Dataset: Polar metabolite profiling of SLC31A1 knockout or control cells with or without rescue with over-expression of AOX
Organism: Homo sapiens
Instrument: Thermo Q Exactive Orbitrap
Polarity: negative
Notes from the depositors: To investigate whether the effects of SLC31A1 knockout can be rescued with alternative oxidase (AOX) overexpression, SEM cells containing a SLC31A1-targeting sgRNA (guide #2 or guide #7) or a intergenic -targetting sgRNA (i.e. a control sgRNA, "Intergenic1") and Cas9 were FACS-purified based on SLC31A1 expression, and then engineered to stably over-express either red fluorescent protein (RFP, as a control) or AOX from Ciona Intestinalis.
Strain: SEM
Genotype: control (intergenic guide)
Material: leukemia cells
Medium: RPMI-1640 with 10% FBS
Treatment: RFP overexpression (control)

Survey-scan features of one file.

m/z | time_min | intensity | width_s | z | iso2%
170.994 | 10.70 | 1.8e5 | 17 | - | -
115.040 | 10.70 | 1.8e5 | 122 | - | -
647.007 | 10.70 | 1.6e5 | 9 | 1 | -
208.986 | 10.70 | 1.4e5 | 18 | - | -
105.758 | 10.70 | 1.3e5 | 18 | - | -
423.255 | 10.70 | 1.2e5 | 15 | - | -
129.031 | 10.70 | 1.2e5 | 20 | - | -
177.041 | 10.70 | 1.2e5 | 8 | - | -
332.063 | 10.70 | 1.1e5 | 14 | - | -
140.035 | 10.70 | 1.0e5 | 14 | - | -
89.006 | 10.70 | 9.6e4 | 8 | - | -
170.010 | 10.70 | 9.5e4 | 6 | - | -
399.058 | 10.70 | 8.6e4 | 11 | - | -
634.049 | 10.70 | 8.5e4 | 15 | - | -
97.029 | 10.70 | 7.9e4 | 11 | - | -
185.987 | 10.70 | 7.7e4 | 8 | - | -
154.047 | 10.70 | 7.4e4 | 6 | - | -
422.947 | 10.72 | 8.3e4 | 8 | - | -
135.034 | 10.72 | 1.3e6 | 18 | - | -
100.040 | 10.72 | 3.5e5 | 279 | - | -
291.036 | 10.72 | 2.2e5 | 29 | 1 | -
197.977 | 10.72 | 1.8e5 | 11 | - | -
197.010 | 10.72 | 1.7e5 | 18 | - | -
466.090 | 10.72 | 1.4e5 | 23 | - | -
118.023 | 10.72 | 1.2e5 | 12 | - | -
497.057 | 10.72 | 9.8e4 | 14 | - | -
368.009 | 10.72 | 9.6e4 | 14 | - | -
206.935 | 10.72 | 8.9e4 | 12 | - | -
108.992 | 10.72 | 7.6e4 | 6 | - | -
102.020 | 10.72 | 7.1e4 | 8 | - | -
378.037 | 10.74 | 1.2e6 | 20 | - | -
351.038 | 10.75 | 8.3e5 | 32 | 1 | -
364.042 | 10.75 | 4.0e5 | 20 | 1 | -
282.021 | 10.75 | 3.9e5 | 9 | - | -
164.057 | 10.75 | 2.3e5 | 14 | - | -
190.036 | 10.75 | 1.6e5 | 21 | - | -
578.961 | 10.75 | 1.4e5 | 15 | - | -
229.036 | 10.75 | 1.4e5 | 23 | - | -
201.041 | 10.75 | 1.1e5 | 8 | - | -
172.026 | 10.75 | 1.1e5 | 29 | - | -
242.176 | 10.75 | 9.7e4 | 5 | - | -
467.048 | 10.75 | 8.2e4 | 3 | - | -
164.035 | 10.75 | 7.6e4 | 8 | - | -
257.982 | 10.77 | 3.1e5 | 6 | - | -
506.993 | 10.77 | 8.0e4 | 15 | - | -
362.042 | 10.77 | 8.1e5 | 21 | - | -
104.035 | 10.77 | 2.0e5 | 14 | - | -
135.044 | 10.77 | 1.7e5 | 8 | - | -
84.009 | 10.77 | 1.2e5 | 9 | - | -
286.920 | 10.77 | 1.1e5 | 38 | - | -
138.038 | 10.77 | 1.1e5 | 8 | - | -
152.036 | 10.77 | 9.7e4 | 11 | - | -
500.972 | 10.77 | 7.8e4 | 8 | - | -
439.092 | 10.79 | 1.7e5 | 9 | 1 | -
505.989 | 10.80 | 7.7e5 | 17 | - | -
78.959 | 10.80 | 3.3e5 | 18 | - | -
197.996 | 10.80 | 2.7e5 | 11 | - | -
527.958 | 10.80 | 2.5e5 | 15 | - | -
176.020 | 10.80 | 2.5e5 | 11 | - | -
189.021 | 10.80 | 1.6e5 | 35 | - | -
185.082 | 10.80 | 1.6e5 | 26 | - | -
149.046 | 10.80 | 1.4e5 | 15 | - | -
445.061 | 10.80 | 1.4e5 | 21 | - | -
126.020 | 10.80 | 1.4e5 | 46 | - | -
353.054 | 10.80 | 8.8e4 | 17 | - | -
350.976 | 10.80 | 7.9e4 | 8 | - | -
101.061 | 10.80 | 7.3e4 | 11 | - | -
380.065 | 10.83 | 1.5e6 | 15 | - | -
135.038 | 10.83 | 4.5e5 | 21 | - | -
197.977 | 10.83 | 2.2e5 | 8 | - | -
317.016 | 10.83 | 2.1e5 | 11 | 1 | -
157.051 | 10.83 | 1.1e5 | 20 | - | -
539.125 | 10.83 | 1.0e5 | 23 | - | -
154.048 | 10.83 | 9.9e4 | 18 | - | -
207.094 | 10.83 | 8.1e4 | 6 | - | -
621.116 | 10.83 | 7.8e4 | 14 | - | -
379.068 | 10.85 | 3.3e5 | 15 | - | -
481.065 | 10.85 | 8.0e4 | 27 | - | -
263.476 | 10.85 | 2.5e5 | 19 | - | -
221.030 | 10.85 | 1.6e5 | 16 | - | -
161.036 | 10.85 | 1.3e5 | 26 | - | -
134.047 | 10.85 | 1.3e5 | 15 | - | -
130.015 | 10.85 | 9.3e4 | 21 | - | -
437.074 | 10.85 | 7.2e4 | 3 | - | -
461.058 | 10.87 | 4.5e5 | 15 | - | -
99.009 | 10.88 | 1.0e6 | 5 | - | -
323.029 | 10.88 | 2.8e5 | 11 | 1 | -
135.039 | 10.88 | 2.1e5 | 11 | - | -
106.023 | 10.88 | 1.9e5 | 15 | - | -
249.025 | 10.88 | 1.6e5 | 12 | - | -
207.026 | 10.88 | 1.6e5 | 6 | - | -
633.002 | 10.88 | 1.6e5 | 16 | 1 | -
359.990 | 10.88 | 1.1e5 | 6 | - | -
297.048 | 10.88 | 9.6e4 | 9 | - | -
112.004 | 10.88 | 8.2e4 | 11 | - | -
442.976 | 10.88 | 7.8e4 | 9 | - | -
309.047 | 10.90 | 9.1e5 | 17 | 1 | -
134.989 | 10.90 | 3.6e5 | 11 | - | -
254.991 | 10.90 | 2.2e5 | 14 | - | -
350.042 | 10.90 | 2.0e5 | 31 | - | -
329.052 | 10.90 | 1.4e5 | 9 | 1 | -
462.061 | 10.90 | 1.2e5 | 13 | - | -
120.999 | 10.90 | 1.1e5 | 8 | - | -
423.257 | 10.90 | 1.0e5 | 5 | - | -
424.965 | 10.90 | 1.0e5 | 11 | - | -
611.021 | 10.90 | 9.6e4 | 14 | - | -
319.068 | 10.90 | 8.9e4 | 40 | - | -
76.012 | 10.90 | 8.5e4 | 8 | - | -
268.039 | 10.90 | 8.1e4 | 15 | - | -
362.051 | 10.93 | 7.7e5 | 12 | - | -
88.988 | 10.93 | 6.4e5 | 5 | - | -
289.116 | 10.93 | 1.3e5 | 9 | - | -
230.025 | 10.93 | 1.2e5 | 6 | - | -
153.946 | 10.93 | 8.5e4 | 35 | - | -
174.041 | 10.93 | 8.4e4 | 8 | - | -
172.958 | 10.93 | 8.3e4 | 12 | - | -
159.030 | 10.93 | 7.5e4 | 9 | - | -
422.977 | 10.95 | 9.9e4 | 8 | - | -
132.030 | 10.95 | 7.1e5 | 11 | - | -
175.036 | 10.95 | 5.3e5 | 12 | - | -
83.014 | 10.95 | 4.6e5 | 60 | - | -
71.014 | 10.95 | 3.6e5 | 75 | - | -
570.075 | 10.95 | 1.4e5 | 11 | - | -
355.052 | 10.95 | 1.4e5 | 8 | - | -
150.002 | 10.95 | 1.1e5 | 14 | - | -
139.004 | 10.95 | 1.1e5 | 12 | - | -
135.040 | 10.95 | 1.0e5 | 11 | - | -
185.010 | 10.95 | 9.3e4 | 8 | - | -
299.041 | 10.97 | 3.0e5 | 11 | 1 | -
337.042 | 10.97 | 2.5e5 | 19 | - | -
539.070 | 10.97 | 1.0e5 | 17 | - | -
275.041 | 10.98 | 8.9e5 | 14 | 1 | -
451.074 | 10.98 | 8.4e5 | 17 | 1 | -
281.052 | 10.98 | 4.0e5 | 31 | - | -
241.012 | 10.98 | 3.2e5 | 12 | - | -
357.047 | 10.98 | 2.3e5 | 12 | - | -
153.990 | 10.98 | 1.7e5 | 6 | - | -
138.002 | 10.98 | 1.6e5 | 41 | - | -
417.069 | 10.98 | 1.4e5 | 29 | 1 | -
363.056 | 10.98 | 1.4e5 | 15 | - | -
198.061 | 10.98 | 1.2e5 | 27 | - | -
179.020 | 10.98 | 1.1e5 | 15 | - | -
319.045 | 10.98 | 1.0e5 | 14 | - | -
335.990 | 10.98 | 8.5e4 | 11 | - | -
380.091 | 10.98 | 8.4e4 | 23 | - | -
404.028 | 10.98 | 7.8e4 | 26 | - | -
233.155 | 10.98 | 7.3e4 | 12 | - | -
477.070 | 11.00 | 2.2e5 | 34 | - | -
310.989 | 11.00 | 1.1e5 | 28 | - | -
185.112 | 11.00 | 8.8e4 | 24 | - | -
128.007 | 11.00 | 7.5e4 | 9 | - | -
294.055 | 11.00 | 7.4e4 | 5 | - | -
86.025 | 11.03 | 1.1e5 | 24 | - | -
121.041 | 11.03 | 8.6e4 | 18 | - | -
426.043 | 11.03 | 7.2e4 | 8 | - | -
433.063 | 11.05 | 2.0e5 | 23 | - | -
505.085 | 11.05 | 2.0e5 | 38 | - | -
557.082 | 11.05 | 1.8e5 | 16 | 1 | -
171.139 | 11.05 | 1.6e5 | 67 | - | -
199.171 | 11.05 | 1.5e5 | 418 | - | -
257.982 | 11.05 | 1.4e5 | 4 | - | -
138.986 | 11.05 | 9.4e4 | 28 | - | -
571.079 | 11.05 | 9.4e4 | 12 | - | -
445.063 | 11.05 | 7.1e4 | 5 | - | -
425.034 | 11.07 | 5.8e5 | 9 | - | -
368.978 | 11.08 | 1.6e5 | 10 | 1 | -
239.004 | 11.08 | 1.3e5 | 20 | - | -
201.041 | 11.08 | 1.1e5 | 12 | - | -
435.115 | 11.08 | 9.8e4 | 28 | 1 | -
259.023 | 11.08 | 7.5e4 | 12 | - | -
87.045 | 11.08 | 7.1e4 | 17 | - | -
72.993 | 11.11 | 3.5e5 | 21 | - | -
335.062 | 11.11 | 2.0e5 | 21 | - | -
479.105 | 11.11 | 2.0e5 | 34 | - | -
285.073 | 11.11 | 2.0e5 | 10 | - | -
119.003 | 11.11 | 1.6e5 | 8 | - | -
206.031 | 11.11 | 1.1e5 | 15 | - | -
419.085 | 11.11 | 1.0e5 | 17 | 1 | -
205.036 | 11.11 | 1.0e5 | 9 | - | -
406.044 | 11.11 | 9.2e4 | 14 | - | -
295.031 | 11.11 | 9.1e4 | 10 | - | -
506.088 | 11.11 | 8.7e4 | 12 | - | -
555.067 | 11.11 | 8.4e4 | 17 | - | -
319.012 | 11.11 | 7.1e4 | 15 | - | -
334.011 | 11.13 | 1.5e6 | 11 | - | -
149.009 | 11.13 | 8.8e5 | 14 | - | -
246.991 | 11.13 | 6.3e5 | 7 | - | -
303.084 | 11.13 | 5.3e5 | 10 | 1 | -
263.022 | 11.13 | 3.2e5 | 10 | - | -
235.046 | 11.13 | 2.3e5 | 15 | - | -
365.018 | 11.13 | 1.4e5 | 10 | 1 | -
184.986 | 11.13 | 1.3e5 | 14 | - | -
245.994 | 11.13 | 1.2e5 | 9 | - | -
201.004 | 11.13 | 1.1e5 | 23 | - | -
519.100 | 11.13 | 1.1e5 | 16 | - | -
157.015 | 11.13 | 1.1e5 | 23 | - | -
224.981 | 11.13 | 9.5e4 | 5 | - | -
439.074 | 11.13 | 7.9e4 | 32 | - | -
159.030 | 11.13 | 7.7e4 | 17 | - | -
343.032 | 11.15 | 3.6e5 | 19 | 1 | -
127.999 | 11.16 | 1.7e5 | 52 | - | -
153.031 | 11.16 | 1.4e5 | 88 | - | -
227.202 | 11.16 | 1.2e5 | 17 | - | -
231.051 | 11.16 | 1.1e5 | 3 | - | -
171.030 | 11.16 | 7.6e4 | 12 | - | -
230.986 | 11.16 | 7.4e4 | 9 | - | -
558.116 | 11.16 | 7.3e4 | 14 | - | -
128.035 | 11.18 | 1.2e6 | 63 | 1 | -
87.009 | 11.18 | 7.7e5 | 5 | - | -
291.017 | 11.18 | 5.5e5 | 12 | 1 | -
154.003 | 11.18 | 2.3e5 | 14 | - | -
523.075 | 11.18 | 1.6e5 | 46 | - | -
610.037 | 11.18 | 1.3e5 | 10 | 1 | -
290.021 | 11.18 | 9.4e4 | 13 | - | -
84.009 | 11.18 | 9.0e4 | 14 | - | -
120.999 | 11.18 | 8.9e4 | 24 | - | -
541.086 | 11.20 | 1.1e5 | 31 | - | -
265.057 | 11.21 | 3.0e5 | 14 | 1 | -
135.072 | 11.21 | 1.5e5 | 14 | - | -
322.046 | 11.21 | 1.2e5 | 14 | - | -
121.041 | 11.21 | 1.0e5 | 43 | - | -
172.958 | 11.21 | 7.7e4 | 9 | - | -
99.009 | 11.23 | 1.1e6 | 58 | - | -
135.025 | 11.23 | 2.8e5 | 8 | - | -
152.036 | 11.23 | 9.0e4 | 29 | - | -
411.079 | 11.23 | 8.9e4 | 41 | - | -
157.087 | 11.23 | 8.6e4 | 9 | - | -
127.004 | 11.26 | 1.1e6 | 77 | - | -
117.019 | 11.26 | 9.0e5 | 26 | - | -
483.044 | 11.26 | 4.6e5 | 7 | 1 | -
291.053 | 11.26 | 3.0e5 | 13 | - | -
365.037 | 11.26 | 2.9e5 | 12 | 1 | -
395.027 | 11.26 | 1.6e5 | 6 | - | -
241.036 | 11.26 | 1.3e5 | 20 | - | -
482.048 | 11.26 | 1.2e5 | 8 | - | -
427.074 | 11.26 | 1.1e5 | 14 | - | -
140.035 | 11.26 | 1.0e5 | 9 | - | -
107.991 | 11.26 | 9.3e4 | 24 | - | -
168.981 | 11.26 | 8.6e4 | 8 | - | -
187.098 | 11.26 | 8.5e4 | 11 | - | -
101.061 | 11.26 | 7.8e4 | 21 | - | -
86.025 | 11.26 | 7.6e4 | 14 | - | -
134.025 | 11.26 | 7.4e4 | 9 | - | -
285.026 | 11.28 | 7.5e5 | 14 | 1 | -
108.004 | 11.28 | 3.7e5 | 76 | - | -
495.044 | 11.28 | 2.0e5 | 6 | - | -
154.996 | 11.28 | 1.7e5 | 17 | - | -
425.073 | 11.28 | 1.7e5 | 21 | - | -
118.030 | 11.28 | 1.5e5 | 15 | - | -
269.041 | 11.28 | 1.2e5 | 12 | - | -
185.987 | 11.28 | 1.1e5 | 9 | - | -
135.038 | 11.28 | 1.1e5 | 6 | - | -
179.020 | 11.28 | 1.0e5 | 23 | - | -
440.999 | 11.28 | 9.5e4 | 10 | - | -
166.055 | 11.28 | 9.2e4 | 18 | - | -
460.902 | 11.28 | 7.1e4 | 5 | - | -
279.036 | 11.31 | 1.7e6 | 12 | - | -
426.070 | 11.31 | 5.3e5 | 28 | - | -
408.060 | 11.31 | 2.0e5 | 31 | - | -
439.054 | 11.31 | 1.1e5 | 12 | - | -
371.539 | 11.31 | 8.9e4 | 12 | - | -
170.010 | 11.31 | 8.3e4 | 11 | - | -
643.120 | 11.31 | 7.9e4 | 20 | - | -
188.020 | 11.31 | 7.2e4 | 14 | - | -
439.034 | 11.33 | 2.1e5 | 12 | - | -
100.988 | 11.34 | 7.4e5 | 6 | - | -
268.039 | 11.34 | 4.6e5 | 12 | - | -
165.032 | 11.34 | 1.6e5 | 15 | - | -
134.047 | 11.34 | 1.2e5 | 41 | - | -
353.054 | 11.34 | 8.9e4 | 17 | - | -
123.057 | 11.34 | 7.9e4 | 6 | - | -
424.043 | 11.36 | 7.0e5 | 12 | - | -
337.023 | 11.36 | 4.9e5 | 9 | 1 | -
485.060 | 11.36 | 4.4e5 | 9 | 1 | -
193.036 | 11.36 | 4.0e5 | 17 | - | -
280.040 | 11.36 | 2.1e5 | 12 | - | -
417.053 | 11.36 | 2.0e5 | 10 | - | -
237.026 | 11.36 | 1.4e5 | 10 | - | -
497.059 | 11.36 | 1.2e5 | 9 | - | -
336.026 | 11.36 | 9.1e4 | 9 | - | -
383.065 | 11.36 | 8.8e4 | 13 | - | -
273.062 | 11.36 | 7.7e4 | 15 | - | -
441.069 | 11.36 | 7.6e4 | 14 | - | -
227.021 | 11.36 | 7.4e4 | 8 | - | -
380.053 | 11.38 | 4.7e5 | 10 | - | -
87.009 | 11.39 | 1.2e6 | 12 | - | -
426.058 | 11.39 | 1.0e6 | 8 | - | -
301.021 | 11.39 | 4.0e5 | 12 | 1 | -
379.089 | 11.39 | 3.5e5 | 97 | - | -
245.031 | 11.39 | 3.3e5 | 20 | - | -
375.058 | 11.39 | 1.4e5 | 15 | - | -
148.033 | 11.39 | 1.4e5 | 23 | - | -
419.068 | 11.39 | 1.2e5 | 5 | - | -
484.064 | 11.39 | 1.1e5 | 9 | - | -
338.967 | 11.39 | 1.0e5 | 15 | - | -
173.027 | 11.39 | 7.5e4 | 6 | - | -
306.001 | 11.39 | 7.3e4 | 12 | - | -
283.068 | 11.41 | 7.8e4 | 11 | - | -
88.985 | 11.41 | 4.2e5 | 5 | - | -
263.022 | 11.41 | 3.7e5 | 11 | - | -
233.011 | 11.41 | 2.9e5 | 10 | - | -
340.983 | 11.41 | 2.6e5 | 15 | - | -
410.103 | 11.41 | 2.6e5 | 21 | - | -
89.010 | 11.41 | 2.4e5 | 14 | - | -
365.018 | 11.41 | 1.9e5 | 11 | - | -
201.041 | 11.41 | 1.8e5 | 20 | - | -
245.011 | 11.41 | 1.7e5 | 12 | - | -
187.025 | 11.41 | 1.5e5 | 44 | - | -
399.058 | 11.41 | 1.3e5 | 25 | 1 | -
209.039 | 11.41 | 1.3e5 | 8 | - | -
262.026 | 11.41 | 1.1e5 | 9 | - | -
744.088 | 11.41 | 1.0e5 | 14 | - | -
251.078 | 11.41 | 1.0e5 | 14 | - | -
365.055 | 11.41 | 1.0e5 | 6 | - | -
457.025 | 11.41 | 8.3e4 | 14 | - | -
466.090 | 11.41 | 7.8e4 | 11 | - | -
148.955 | 11.44 | 1.4e6 | 12 | - | -
306.016 | 11.44 | 1.2e6 | 11 | - | -
304.996 | 11.44 | 9.8e5 | 10 | - | -
441.051 | 11.44 | 5.6e5 | 13 | 1 | 9
128.968 | 11.44 | 5.2e5 | 14 | - | -
322.971 | 11.44 | 3.6e5 | 11 | 1 | -
321.009 | 11.44 | 3.5e5 | 16 | - | -
132.995 | 11.44 | 2.6e5 | 14 | - | -
261.006 | 11.44 | 2.6e5 | 11 | - | -
165.035 | 11.44 | 2.4e5 | 8 | - | -
221.939 | 11.44 | 2.4e5 | 5 | - | -
304.000 | 11.44 | 2.2e5 | 11 | - | -
235.027 | 11.44 | 2.1e5 | 16 | - | -
222.937 | 11.44 | 1.9e5 | 5 | - | -
467.086 | 11.44 | 1.8e5 | 23 | - | -
254.992 | 11.44 | 1.7e5 | 15 | - | -
204.980 | 11.44 | 1.5e5 | 12 | - | -
185.082 | 11.44 | 9.9e4 | 14 | - | -
190.036 | 11.44 | 9.7e4 | 24 | - | -
289.001 | 11.44 | 8.9e4 | 13 | - | -
651.079 | 11.44 | 8.9e4 | 9 | 1 | -
379.052 | 11.44 | 8.4e4 | 6 | - | -
320.995 | 11.44 | 8.3e4 | 9 | - | -
159.030 | 11.44 | 7.8e4 | 6 | - | -
449.035 | 11.44 | 7.6e4 | 9 | - | -
493.084 | 11.44 | 7.2e4 | 20 | - | -
290.948 | 11.46 | 2.1e5 | 12 | 1 | 27
410.991 | 11.46 | 1.4e5 | 9 | - | -
418.960 | 11.46 | 1.2e5 | 12 | - | -
299.917 | 11.46 | 8.4e4 | 8 | - | -
75.009 | 11.46 | 9.9e5 | 38 | - | -
88.985 | 11.46 | 3.9e5 | 9 | - | -
215.057 | 11.46 | 3.3e5 | 15 | - | -
89.011 | 11.46 | 1.9e5 | 6 | - | -
200.953 | 11.46 | 1.5e5 | 11 | - | -
161.027 | 11.46 | 1.4e5 | 12 | - | -
84.009 | 11.46 | 9.2e4 | 20 | - | -
202.942 | 11.49 | 1.4e5 | 9 | - | -
257.982 | 11.49 | 1.3e5 | 5 | - | -
186.965 | 11.49 | 1.1e5 | 18 | - | -
150.002 | 11.49 | 1.0e5 | 51 | - | -
281.015 | 11.49 | 7.8e4 | 26 | - | -
364.054 | 11.51 | 9.1e4 | 14 | - | -
409.044 | 11.51 | 1.5e6 | 21 | 1 | 4
298.917 | 11.51 | 9.2e5 | 10 | - | -
204.999 | 11.51 | 7.3e5 | 15 | - | -
408.048 | 11.51 | 3.8e5 | 17 | - | -
336.058 | 11.51 | 2.2e5 | 34 | - | -
153.990 | 11.51 | 1.9e5 | 14 | - | -
155.035 | 11.51 | 1.9e5 | 21 | - | -
88.965 | 11.51 | 1.8e5 | 11 | - | -
221.943 | 11.51 | 1.3e5 | 14 | - | -
120.999 | 11.51 | 8.5e4 | 12 | - | -
135.057 | 11.51 | 8.5e4 | 6 | - | -
101.061 | 11.51 | 8.1e4 | 23 | - | -
154.948 | 11.51 | 7.7e4 | 17 | - | -
114.056 | 11.51 | 7.3e4 | 6 | - | -
235.010 | 11.53 | 1.5e5 | 13 | - | -
269.015 | 11.53 | 9.4e4 | 19 | - | -
197.977 | 11.54 | 3.0e5 | 14 | - | -
177.041 | 11.54 | 7.7e4 | 6 | - | -
203.020 | 11.57 | 1.1e6 | 12 | 1 | -
88.991 | 11.57 | 3.1e5 | 11 | - | -
200.966 | 11.57 | 1.9e5 | 18 | - | -
588.077 | 11.57 | 1.6e5 | 10 | - | -
611.151 | 11.57 | 1.4e5 | 13 | - | -
198.060 | 11.57 | 1.4e5 | 9 | - | -
114.020 | 11.57 | 1.3e5 | 64 | - | -
154.048 | 11.57 | 1.1e5 | 32 | - | -
153.987 | 11.57 | 8.7e4 | 6 | - | -
425.095 | 11.59 | 4.5e5 | 39 | 1 | -
108.004 | 11.59 | 4.1e5 | 17 | - | -
231.015 | 11.59 | 3.2e5 | 18 | - | -
154.004 | 11.59 | 2.1e5 | 11 | - | -
312.008 | 11.59 | 1.8e5 | 37 | - | -
461.095 | 11.59 | 9.6e4 | 51 | - | -
185.009 | 11.59 | 8.6e4 | 15 | - | -
96.960 | 11.62 | 8.8e5 | 6 | - | -
363.094 | 11.62 | 2.2e5 | 11 | 1 | -
471.100 | 11.62 | 1.9e5 | 14 | - | -
288.950 | 11.62 | 1.7e5 | 22 | - | -
231.051 | 11.62 | 1.2e5 | 16 | - | -
157.014 | 11.62 | 9.1e4 | 14 | - | -
265.020 | 11.64 | 4.1e5 | 3 | - | -
